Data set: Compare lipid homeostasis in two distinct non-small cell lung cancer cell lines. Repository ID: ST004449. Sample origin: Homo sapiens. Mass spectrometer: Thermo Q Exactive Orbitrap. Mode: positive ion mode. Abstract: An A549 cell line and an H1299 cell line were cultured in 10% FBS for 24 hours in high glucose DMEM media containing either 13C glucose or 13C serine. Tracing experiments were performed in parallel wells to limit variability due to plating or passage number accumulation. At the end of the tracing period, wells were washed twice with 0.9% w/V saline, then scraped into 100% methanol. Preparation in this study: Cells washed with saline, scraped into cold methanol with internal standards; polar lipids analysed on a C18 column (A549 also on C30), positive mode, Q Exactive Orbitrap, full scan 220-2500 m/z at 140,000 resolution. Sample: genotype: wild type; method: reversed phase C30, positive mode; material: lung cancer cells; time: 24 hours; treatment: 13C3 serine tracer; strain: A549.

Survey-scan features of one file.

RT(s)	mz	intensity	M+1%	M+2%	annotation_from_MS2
62	253.2392	1.2e6	15	-	C14H29N4+
63	406.2807	8.2e5	21	-
63	448.2915	4.9e5	23	-
78	701.6204	1.8e6	48	12
78	746.6786	1.2e6	48	13
78	681.6519	1.1e6	44	11
80	701.6201	1.5e6	48	-
80	746.6782	1.1e6	-	-
80	681.6514	9.0e5	47	-
83	701.6205	1.2e6	47	13
83	746.6788	7.9e5	52	13
83	681.6520	7.6e5	46	11	C42H85N2O4+
83	210.1968	6.0e5	13	-	C12H24N3+
85	210.1967	6.8e5	13	-	C12H24N3+
106	345.0871	2.3e6	21	-
106	284.2069	1.2e6	12	6
107	240.1806	7.6e5	-	-	C10H22O5 [M+NH4]+
108	502.3589	7.3e5	24	-
108	444.3171	7.0e5	20	-	C20H46NO9+
108	458.3326	6.9e5	20	-
108	400.2908	6.6e5	22	-	C18H42NO8+
108	604.4273	6.4e5	30	-
108	546.3853	6.1e5	30	-
108	560.4008	6.0e5	26	-
108	648.4536	5.2e5	37	-
108	590.4116	4.9e5	32	24
108	312.2381	4.9e5	-	-
109	414.3064	5.4e5	-	-	C19H44NO8+
111	685.6248	7.6e5	-	-
111	701.6197	7.6e6	46	12
111	746.6778	5.7e6	50	14
111	681.6511	4.4e6	44	12	C42H85N2O4+
111	730.6829	1.1e6	57	10
111	227.2118	5.4e5	13	-
111	516.3745	5.0e5	27	-
112	226.1801	2.9e6	13	-	C13H24NO2+
112	244.1908	1.8e6	14	-	C13H26NO3+
112	231.0933	9.0e5	15	-
112	540.3326	8.0e5	35	-
112	732.6616	7.0e5	51	11
112	472.3481	5.6e5	24	-
112	289.2485	5.6e5	17	-
113	432.2382	1.3e6	27	-	C24H34NO6+
116	279.0933	1.5e7	19	2
116	228.1958	1.3e6	15	-	C13H26NO2+
116	293.1088	5.0e5	18	-
122	360.1804	8.4e6	23	3
122	346.1648	1.3e6	20	-
122	315.1225	9.7e5	22	-
122	337.1045	7.7e5	22	-
126	304.2998	3.4e6	22	2	C21H38N [M]+
126	406.2799	1.7e6	21	-
131	448.2907	9.1e5	-	-
134	297.2033	7.0e5	13	-
134	242.2114	5.9e5	15	-	C14H28NO2+
138	388.2119	4.0e6	24	3
138	374.1962	5.5e5	24	-
147	361.3424	6.5e5	-	-
147	256.2271	1.3e6	-	-
148	214.1802	7.7e5	12	-
148	241.2274	6.5e5	15	-	C14H29N2O+
151	267.1720	9.1e5	17	2
157	332.3313	1.9e6	25	3	C23H42N [M]+
173	270.2428	2.6e6	-	-	C16H32NO2+
173	255.2432	1.5e6	16	1	C15H31N2O+
173	375.3582	1.3e6	-	-
173	228.1957	1.8e6	14	-	C13H26NO2+
305	654.3329	4.9e5	37	9
305	682.3642	3.0e6	40	9
306	637.3062	4.9e5	35	8
352	360.3109	8.0e6	23	3
352	315.2530	2.5e6	21	-	Dibutyl sebacate, C18H34O4 [M+H]+
354	346.2952	8.8e5	21	-
600	717.6145	6.3e5	-	-
602	762.6722	5.4e5	-	-
718	438.3480	5.3e5	-	-
719	450.3574	7.4e5	-	-
720	436.3419	1.2e7	29	-
720	391.2839	4.9e6	26	-
720	422.3261	6.3e5	27	5	C25H44NO4+
732	402.3574	9.3e5	26	-
732	430.3888	6.6e5	27	-
733	416.3731	1.3e7	26	4
733	371.3152	2.7e6	25	4	Di(2-ethylhexyl) adipate, C22H42O4 [M+H]+
736	763.6744	9.2e5	-	-
741	762.6710	1.8e6	-	-
743	697.6453	7.8e5	53	-	C42H85N2O5+
744	381.2971	2.0e6	23	-
744	359.3151	5.0e5	22	-	C21H43O4+
761	560.4669	6.9e5	41	-
764	811.7028	1.5e6	-	-
770	535.3736	9.0e5	20	-
770	489.3123	8.9e5	33	7	C29H46O4P+
771	701.6184	8.0e7	49	-
771	723.6003	2.4e6	-	-
772	746.6763	6.9e7	52	14
772	760.6924	3.2e6	53	10
772	534.3703	2.6e6	-	-
772	683.6096	1.6e6	51	-
772	703.6246	1.1e7	18	3
